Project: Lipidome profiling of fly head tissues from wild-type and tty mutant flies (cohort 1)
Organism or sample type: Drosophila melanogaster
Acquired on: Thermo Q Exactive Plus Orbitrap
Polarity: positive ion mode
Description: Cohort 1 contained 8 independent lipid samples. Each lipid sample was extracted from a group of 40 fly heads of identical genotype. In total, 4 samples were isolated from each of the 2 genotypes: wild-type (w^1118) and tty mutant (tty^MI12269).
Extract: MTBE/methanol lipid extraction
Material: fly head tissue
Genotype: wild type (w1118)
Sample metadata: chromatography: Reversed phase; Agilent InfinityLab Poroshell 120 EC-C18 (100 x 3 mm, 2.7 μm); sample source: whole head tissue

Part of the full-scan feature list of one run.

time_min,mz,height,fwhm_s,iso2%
14.87,850.714,7.9e4,24,-
14.87,705.584,7.8e4,14,-
14.87,596.635,7.6e4,11,-
14.87,563.577,6.9e4,29,-
14.87,435.456,6.3e4,16,-
14.87,371.205,5.1e4,7,-
14.88,580.603,1.4e5,12,-
14.88,713.685,8.7e4,10,-
14.88,853.545,6.9e4,11,-
14.89,788.653,1.8e5,13,-
14.89,804.648,7.7e4,11,-
14.89,948.787,6.6e4,10,-
14.89,761.219,5.7e4,7,-
14.90,654.603,5.4e5,10,-
14.90,750.625,2.7e5,13,-
14.90,800.699,2.1e5,16,-
14.90,624.593,1.7e5,11,-
14.90,679.431,9.4e4,10,-
14.90,637.384,7.2e4,8,-
14.90,1131.315,6.9e4,9,-
14.90,738.661,3.7e5,18,-
14.90,548.540,3.4e5,10,-
14.90,738.625,2.3e5,10,-
14.90,755.462,2.2e5,10,-
14.90,594.619,1.2e5,15,-
14.90,318.191,9.2e4,87,-
14.90,544.494,7.2e4,14,-
14.90,685.538,7.0e4,8,-
14.90,393.298,6.0e4,8,-
14.91,797.670,7.8e4,12,-
14.91,421.441,7.2e4,14,-
14.91,584.561,5.1e4,5,-
14.92,464.483,5.6e4,4,-
14.92,581.606,5.3e4,7,-
14.93,768.672,3.9e5,15,-
14.93,780.672,3.9e5,30,-
14.93,756.465,1.4e5,10,-
14.93,549.544,1.3e5,10,-
14.93,813.701,1.2e5,13,-
14.93,434.883,1.0e5,65,-
14.93,1164.703,6.5e4,9,-
14.93,762.661,6.3e4,12,-
14.94,820.703,2.1e5,13,-
14.94,776.640,1.3e5,15,-
14.94,739.628,1.0e5,16,-
14.94,505.535,8.4e4,16,-
14.94,928.761,7.8e4,13,-
14.94,673.538,6.1e4,6,-
14.94,757.675,5.7e4,7,-
14.94,805.653,5.3e4,9,-
14.95,661.539,2.7e5,10,-
14.95,659.592,2.2e5,8,-
14.95,712.682,1.6e5,11,-
14.95,712.646,1.2e5,15,-
14.95,444.405,7.0e4,39,-
14.95,650.646,6.9e4,15,-
14.95,305.252,5.9e4,4,-
14.95,352.306,5.6e4,6,-
14.96,682.671,6.2e4,6,-
14.97,812.698,2.0e5,17,-
14.97,332.149,1.9e5,69,-
14.97,365.320,1.5e5,10,-
14.97,719.602,1.5e5,12,-
14.97,1165.707,5.4e4,8,-
14.97,710.608,1.4e5,6,-
14.97,1012.832,1.0e5,10,-
14.97,777.644,6.5e4,11,-
14.98,425.342,4.4e5,9,-
14.98,726.626,1.3e5,11,-
14.99,393.315,2.0e5,16,-
14.99,838.751,1.4e5,13,-
14.99,726.696,1.0e5,10,-
14.99,724.588,9.9e4,7,-
14.99,449.912,7.1e4,30,-
15.00,696.604,2.2e5,5,-
15.00,769.675,1.9e5,16,-
15.00,854.745,8.4e4,12,-
15.00,598.462,8.3e4,5,-
15.00,675.571,5.9e4,5,-
15.01,524.577,2.8e5,10,-
15.01,607.567,2.7e5,11,-
15.01,430.888,2.6e5,69,-
15.01,806.687,2.4e5,27,-
15.01,838.535,1.5e5,9,-
15.01,948.823,1.4e5,9,-
15.01,583.566,1.1e5,9,-
15.01,924.787,8.7e4,20,-
15.01,699.553,8.6e4,12,-
15.01,704.692,6.5e4,10,-
15.01,828.730,5.7e4,14,-
15.01,835.238,5.5e4,6,-
15.01,852.766,5.4e4,8,-
15.02,794.687,2.7e5,25,-
15.02,797.786,2.6e5,18,-
15.02,428.891,1.7e5,48,-
15.02,662.542,1.2e5,10,-
15.02,878.745,1.0e5,20,-
15.02,510.561,9.6e4,12,-
15.02,556.531,5.6e4,2,-
15.03,782.688,2.9e5,24,-
